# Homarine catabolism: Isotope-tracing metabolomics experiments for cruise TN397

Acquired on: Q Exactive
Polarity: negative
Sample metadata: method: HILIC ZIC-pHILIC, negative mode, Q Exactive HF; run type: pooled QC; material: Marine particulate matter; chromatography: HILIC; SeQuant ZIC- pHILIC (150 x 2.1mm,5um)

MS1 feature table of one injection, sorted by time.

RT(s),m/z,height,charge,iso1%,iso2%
534,149.0458,1.7e5,-,-,-
534,189.0776,1.5e5,-,-,-
534,125.0347,1.4e5,-,-,-
534,104.0243,1.2e5,-,-,-
534,161.0458,1.1e5,-,-,-
534,162.0778,1.1e5,-,-,-
534,137.0347,1.1e5,-,-,-
534,198.0781,9.5e4,-,-,-
534,187.0619,9.3e4,-,-,-
534,152.0458,8.5e4,-,-,-
534,160.0509,8.2e4,-,-,-
534,61.0056,8.1e4,-,-,-
534,146.0351,7.7e4,-,-,-
534,184.0622,7.6e4,-,-,-
534,151.0618,7.2e4,-,-,-
534,123.0190,7.1e4,-,-,-
534,174.0779,6.9e4,-,-,-
534,188.0573,6.2e4,-,-,-
534,154.0614,6.1e4,-,-,-
534,96.0192,5.7e4,-,-,-
534,112.0394,5.5e4,-,-,-
534,293.1762,5.3e4,-,-,-
534,94.0036,5.1e4,-,-,-
534,204.0885,4.7e4,-,-,-
534,178.0616,4.7e4,-,-,-
534,115.0291,4.5e4,-,-,-
534,150.0300,4.5e4,-,-,-
534,147.0298,4.3e4,-,-,-
535,140.0456,7.9e4,-,-,-
535,61.0271,5.5e4,-,-,-
535,157.0114,4.6e4,-,-,-
536,157.9075,2.1e5,-,-,-
536,167.8360,7.3e4,-,-,-
536,123.0666,6.2e4,-,-,-
536,215.0095,4.7e4,-,-,-
537,126.0299,6.3e4,-,-,-
537,148.0620,6.2e4,-,-,-
537,248.7663,5.6e4,-,-,-
537,160.0972,4.9e4,-,-,-
538,257.9392,2.1e5,-,-,-
538,136.8908,1.1e5,-,-,-
538,61.0044,9.5e4,-,-,-
538,95.9750,8.7e4,-,-,-
538,112.0142,8.1e4,-,-,-
538,94.0400,6.3e4,-,-,-
538,132.0194,5.1e4,-,-,-
539,101.0233,7.3e4,-,-,-
539,259.9363,6.7e4,-,-,-
539,141.0006,5.8e4,-,-,-
539,74.9607,4.8e4,-,-,-
539,193.0726,4.6e4,-,-,-
539,170.9962,8.1e4,-,-,-
539,132.8669,7.9e4,-,-,-
539,61.0055,7.3e4,-,-,-
539,134.8642,5.1e4,-,-,-
540,61.0007,4.0e5,-,-,-
540,87.0440,2.1e5,-,-,-
540,179.0568,6.5e4,-,-,-
540,61.9695,5.3e4,-,-,-
541,186.0183,1.4e5,-,-,-
541,133.0146,8.2e4,-,-,-
541,242.1038,5.2e4,-,-,-
542,92.9269,4.6e5,-,-,-
542,210.9314,4.5e5,-,-,-
542,130.9563,3.7e5,-,-,-
542,270.1117,9.5e4,-,-,-
542,188.0154,5.3e4,-,-,-
543,244.0827,4.5e5,1,11,-
543,132.9534,1.4e5,-,-,-
543,167.0125,1.3e5,-,-,-
543,96.9209,7.4e4,-,-,-
543,142.0402,5.8e4,-,-,-
544,135.8939,5.2e4,-,-,-
545,286.9122,1.3e5,-,-,-
545,232.9246,7.6e4,-,-,-
545,116.9275,5.6e4,-,-,-
545,194.8036,5.4e4,-,-,-
545,93.0196,5.2e4,-,-,-
545,82.9598,4.2e4,-,-,-
546,99.0189,1.7e5,-,-,-
546,136.8766,8.5e4,-,-,-
546,84.0273,5.1e4,-,-,-
547,61.0174,2.8e5,-,-,-
547,76.0028,7.3e4,-,-,-
547,258.9213,5.5e4,-,-,-
547,185.0216,5.2e4,-,-,-
547,195.0438,4.5e4,-,-,-
548,108.9364,4.2e4,-,-,-
549,61.0358,7.0e4,-,-,-
550,82.0399,4.0e5,-,-,-
550,288.9092,6.2e4,-,-,-
550,92.9269,5.2e5,-,-,-
550,92.9588,9.4e4,-,-,-
551,312.9088,9.9e4,-,-,-
551,291.0669,7.0e4,-,-,-
552,94.9239,3.8e5,-,-,-
552,137.0459,7.1e4,-,-,-
552,166.0616,6.9e4,-,-,-
552,146.0544,5.9e4,-,-,-
552,210.0783,5.6e4,-,-,-
552,201.0778,4.5e4,-,-,-
553,92.9269,5.2e5,-,-,-
553,289.0699,2.2e5,-,-,-
553,154.0172,1.8e5,-,-,-
553,129.8919,9.4e4,-,-,-
553,247.0607,5.5e4,-,-,-
554,248.0541,2.6e5,-,-,-
554,330.9194,1.3e5,1,31,54
554,258.0985,6.0e4,-,-,-
555,107.0433,4.4e5,-,-,-
555,61.0270,6.3e4,-,-,-
555,412.1477,5.8e4,-,-,-
555,156.0559,5.0e4,-,-,-
556,480.9096,4.8e4,-,-,-
558,196.0646,1.8e5,-,-,-
559,96.9210,7.3e4,-,-,-
560,259.1303,4.9e4,-,-,-
560,168.0494,4.6e4,-,-,-
561,92.9269,5.4e5,-,-,-
561,97.9720,1.2e5,-,-,-
561,145.0165,4.2e4,-,-,-
563,66.0085,2.8e5,-,-,-
563,61.0037,7.4e4,-,-,-
563,117.0196,6.9e4,-,-,-
563,110.0237,5.7e4,-,-,-
563,164.0458,5.2e4,-,-,-
563,132.0194,4.5e4,-,-,-
563,140.9183,4.2e4,-,-,-
565,178.0616,6.0e4,-,-,-
565,174.0667,4.5e4,-,-,-
566,131.8890,9.2e4,-,-,-
566,179.0569,8.9e4,-,-,-
566,188.0929,5.0e4,-,-,-
566,135.0384,4.2e4,-,-,-
567,94.9560,4.5e4,-,-,-
568,87.0440,1.5e5,-,-,-
573,95.9790,2.7e5,-,-,-
573,99.0187,1.6e5,-,-,-
573,172.0277,1.3e5,-,-,-
573,117.0196,7.0e4,-,-,-
573,195.0438,6.6e4,-,-,-
573,216.0890,6.5e4,-,-,-
573,119.0353,5.6e4,-,-,-
573,169.0513,5.0e4,-,-,-
573,239.1060,4.5e4,-,-,-
573,93.0276,4.4e4,-,-,-
574,91.0290,5.4e5,-,-,-
574,131.0354,3.9e5,1,7,-
574,80.0243,1.1e5,-,-,-
574,160.0621,9.4e4,-,-,-
574,185.0827,7.1e4,-,-,-
574,186.0435,5.8e4,-,-,-
574,94.0400,5.2e4,-,-,-
574,131.0008,5.0e4,-,-,-
574,193.0727,4.4e4,-,-,-
575,121.0509,5.3e5,-,-,-
575,78.9177,4.8e5,-,-,-
575,136.0507,3.1e5,-,-,-
575,171.0670,2.5e5,-,-,-
575,200.0938,8.1e4,-,-,-
575,107.0369,6.8e4,-,-,-
575,213.0891,6.4e4,-,-,-
575,158.0465,6.2e4,-,-,-
575,94.0036,5.6e4,-,-,-
575,178.0730,4.5e4,-,-,-
576,61.0166,4.7e5,-,-,-
577,152.9950,2.3e5,-,-,-
577,114.0550,1.4e5,-,-,-
583,282.0846,5.5e4,-,-,-
583,250.0491,4.8e4,-,-,-
584,94.9239,3.8e5,-,-,-
584,318.0613,7.8e4,-,-,-
587,142.9720,3.0e5,-,-,-
587,180.0660,5.1e4,-,-,-
588,123.9483,9.6e4,-,-,-
589,187.0972,6.1e4,-,-,-
590,61.0173,2.0e5,-,-,-
591,74.9390,3.3e5,-,-,-
592,91.0290,4.8e5,-,-,-
592,87.9715,4.0e5,-,-,-
593,109.0396,5.0e5,-,-,-
593,107.0433,3.1e5,-,-,-
593,131.0354,2.9e5,-,-,-
593,66.0085,2.7e5,-,-,-
593,76.9868,2.5e5,-,-,-
593,104.0243,9.5e4,-,-,-
593,148.0620,4.4e4,-,-,-
594,80.9157,3.3e5,-,-,-
594,110.9250,2.5e5,-,-,-
595,61.0166,2.6e5,-,-,-
595,450.1403,1.5e5,1,23,42
598,89.9685,3.0e5,-,-,-
598,414.1635,8.8e4,-,-,-
599,99.0188,1.0e5,-,-,-
599,117.0193,4.4e4,-,-,-
600,105.0182,7.2e4,-,-,-
603,162.0956,3.1e5,-,-,-
603,61.0174,1.1e5,-,-,-
603,143.0453,5.2e4,-,-,-
604,141.0660,9.8e4,-,-,-
604,202.0402,7.9e4,-,-,-
605,289.0699,3.3e5,1,12,30
605,166.0635,1.1e5,-,-,-
605,155.0107,9.7e4,-,-,-
605,204.0373,5.6e4,-,-,-
607,130.0401,3.2e5,-,-,-
607,126.9025,8.2e4,-,-,-
608,91.0290,3.5e5,-,-,-
608,110.9249,3.1e5,-,-,-
608,120.0557,3.0e5,-,-,-
610,167.0125,2.3e5,-,-,-
611,187.0613,7.5e4,-,-,-
612,99.0188,8.2e4,-,-,-
613,94.9239,3.6e5,-,-,-
616,61.0011,9.4e4,-,-,-
619,122.0349,1.7e5,-,-,-
619,61.0173,1.2e5,-,-,-
623,110.9249,3.4e5,-,-,-
623,94.9240,3.4e5,-,-,-
623,327.1202,1.0e5,-,-,-
624,245.1143,5.9e4,-,-,-
626,99.0188,9.1e4,-,-,-
626,677.0000,4.5e4,-,-,-
627,491.4885,6.5e4,-,-,-
629,127.0503,6.9e4,-,-,-
629,498.9911,5.3e4,-,-,-
630,465.9854,4.8e4,-,-,-
631,125.9453,2.6e5,-,-,-
631,730.0032,5.1e4,1,48,-
632,99.0188,8.4e4,-,-,-
632,838.0062,6.3e4,-,-,-
632,270.1117,5.0e4,-,-,-
632,307.1038,5.0e4,-,-,-
633,167.0203,2.4e5,-,-,-
633,515.9931,9.7e4,-,-,-
633,410.9850,6.7e4,-,-,-
634,381.4879,6.3e4,-,-,-
634,191.0562,4.8e4,-,-,-
635,357.9816,7.9e4,-,-,-
635,840.0039,6.2e4,-,-,-
635,695.3335,5.9e4,-,-,-
635,695.9996,5.4e4,-,-,-
636,119.0895,1.3e5,-,-,-
636,407.9894,1.2e5,-,-,-
636,517.9900,1.1e5,1,36,-
636,597.4950,6.2e4,-,-,-
637,145.0689,2.0e5,-,-,-
637,164.0862,8.3e4,-,-,-
638,132.0557,4.6e5,-,-,-
638,91.0290,3.5e5,-,-,-
638,160.0608,1.7e5,-,-,-
638,694.6676,5.0e4,-,-,-
638,164.0458,4.9e4,-,-,-
639,94.9239,3.2e5,-,-,-
639,462.9900,2.4e5,-,-,-
639,277.0931,1.3e5,-,-,-
639,489.4914,7.8e4,-,-,-
639,437.4867,7.7e4,-,-,-
639,488.4932,6.6e4,-,-,-
639,353.9877,6.2e4,-,-,-
639,569.9952,5.4e4,-,-,-
639,498.3250,5.3e4,-,-,-
639,625.9935,5.2e4,1,62,-
639,302.9810,4.8e4,-,-,-
639,146.9661,4.7e4,-,-,-
640,301.9829,3.1e5,-,-,-
640,250.9764,1.9e5,-,-,-
640,464.9868,1.7e5,-,-,-
640,355.9846,1.5e5,-,-,-
640,460.9929,1.4e5,-,-,-
640,358.9804,9.8e4,-,-,-
640,461.9914,9.5e4,-,-,-
640,622.9980,8.4e4,-,-,-
640,596.4969,6.8e4,-,-,-
640,542.4948,6.6e4,-,-,-
640,570.9929,6.1e4,-,-,-
640,621.9997,6.0e4,-,-,-
640,836.0094,5.7e4,-,-,-
640,568.9965,5.3e4,-,-,-
640,332.4787,4.8e4,-,-,-
640,487.4944,4.8e4,-,-,-
640,694.0023,4.6e4,-,-,-
640,179.0562,4.4e4,-,-,-
641,246.9824,1.6e5,-,-,-
641,409.9864,1.6e5,-,-,-
641,331.4801,1.1e5,-,-,-
641,411.9835,1.0e5,-,-,-
641,383.4849,8.5e4,-,-,-
641,345.1307,8.1e4,-,-,-
641,111.9257,6.6e4,-,-,-
641,352.9894,5.5e4,-,-,-
641,598.4938,5.1e4,-,-,-
641,458.9961,4.9e4,-,-,-
641,837.3410,4.9e4,-,-,-
641,730.0034,4.9e4,-,-,-
641,544.4914,4.6e4,-,-,-
641,783.0058,4.3e4,1,60,96
641,693.3369,4.2e4,-,-,-
642,106.9217,2.0e5,-,-,-
642,330.4816,1.8e5,-,-,-
642,328.4845,1.7e5,-,-,-
642,327.4860,1.0e5,-,-,-
642,623.9964,7.9e4,-,-,-
642,490.4902,7.8e4,-,-,-
642,197.9728,5.1e5,-,-,-
642,123.9483,3.1e5,-,-,-
642,356.9833,2.3e5,-,-,-
642,108.9187,2.1e5,-,-,-
642,299.9858,1.6e5,-,-,-
642,199.9698,1.2e5,-,-,-
642,305.9770,1.1e5,-,-,-
642,463.9881,1.1e5,-,-,-
642,127.9424,1.0e5,-,-,-
642,110.9158,8.2e4,-,-,-
642,305.0881,8.0e4,-,-,-
642,408.9877,7.7e4,-,-,-
642,203.0558,7.1e4,-,-,-
642,252.9735,6.4e4,-,-,-
642,543.4932,6.2e4,-,-,-
642,492.4875,5.1e4,-,-,-
643,144.9691,3.9e5,-,-,-
643,125.9453,3.1e5,-,-,-
643,303.9799,2.6e5,-,-,-
643,329.4831,2.0e5,-,-,-
643,354.9862,1.9e5,-,-,-
643,91.9656,1.3e5,-,-,-
643,466.9840,8.2e4,-,-,-
643,435.4895,7.4e4,-,-,-
643,516.9914,6.9e4,-,-,-
643,624.9952,6.8e4,-,-,-
643,384.4834,6.6e4,-,-,-
643,96.9210,6.3e4,-,-,-
643,513.9960,5.1e4,-,-,-
643,594.4997,4.7e4,-,-,-
643,839.0055,4.5e4,3,89,-
643,731.0018,4.3e4,-,-,-
643,659.9977,4.2e4,-,-,-
643,519.9873,4.2e4,-,-,-
644,382.4863,8.6e4,-,-,-
644,595.4979,7.3e4,-,-,-
644,436.4882,6.9e4,-,-,-
644,434.4911,5.0e4,-,-,-
645,499.6564,4.9e4,-,-,-
645,116.0010,4.4e4,-,-,-
646,174.0765,2.7e5,-,-,-
646,157.0099,6.8e4,-,-,-
647,144.8688,1.5e5,-,-,-
649,97.0184,4.9e4,-,-,-
650,118.0499,2.1e5,-,-,-
650,126.9025,1.6e5,-,-,-
650,146.8659,1.5e5,-,-,-
650,114.9193,1.0e5,-,-,-
650,128.8997,8.4e4,-,-,-
650,100.9700,6.3e4,-,-,-
650,148.8629,5.1e4,-,-,-
651,94.9240,3.4e5,-,-,-
651,189.0877,8.1e4,-,-,-
651,199.0045,6.7e4,-,-,-
653,217.9300,2.6e5,-,-,-
653,134.8827,2.5e5,-,-,-
653,217.0482,2.4e5,-,-,-
653,286.9124,1.2e5,-,-,-
653,79.9562,1.2e5,-,-,-
653,330.9194,1.0e5,-,-,-
653,219.0453,9.0e4,-,-,-
653,108.9364,8.2e4,-,-,-
653,312.9086,5.5e4,-,-,-
653,186.0435,5.2e4,-,-,-
653,132.8669,5.1e4,-,-,-
654,155.9104,5.0e5,1,16,73
654,219.9270,1.8e5,-,-,-
654,209.9339,1.2e5,-,-,-
654,159.9047,1.2e5,-,-,-
654,253.0930,1.0e5,-,-,-
654,181.9656,5.9e4,-,-,-
654,288.9093,5.7e4,-,-,-
654,247.0405,5.0e4,-,-,-
655,210.9314,4.8e5,-,-,-
655,92.9588,3.1e5,1,14,43
655,134.8937,2.8e5,-,-,-
655,136.8908,9.7e4,-,-,-
655,169.8333,6.5e4,-,-,-
655,61.0036,5.6e4,-,-,-
655,211.9311,5.1e4,-,-,-
655,134.8641,4.7e4,-,-,-
655,84.0192,1.2e5,-,-,-
655,181.0712,9.8e4,-,-,-
655,74.9607,6.5e4,-,-,-
656,122.0349,2.8e5,-,-,-
656,99.0188,2.0e5,-,-,-
656,76.9868,1.3e5,-,-,-
656,61.9981,8.9e4,-,-,-
656,167.8360,5.6e4,-,-,-
656,137.0460,5.4e4,-,-,-
656,164.0822,4.6e4,-,-,-
656,151.0505,4.6e4,-,-,-
658,129.0184,3.8e5,-,-,-
659,61.0040,9.4e4,-,-,-
659,170.8327,4.7e4,-,-,-
660,330.0614,7.2e4,-,-,-
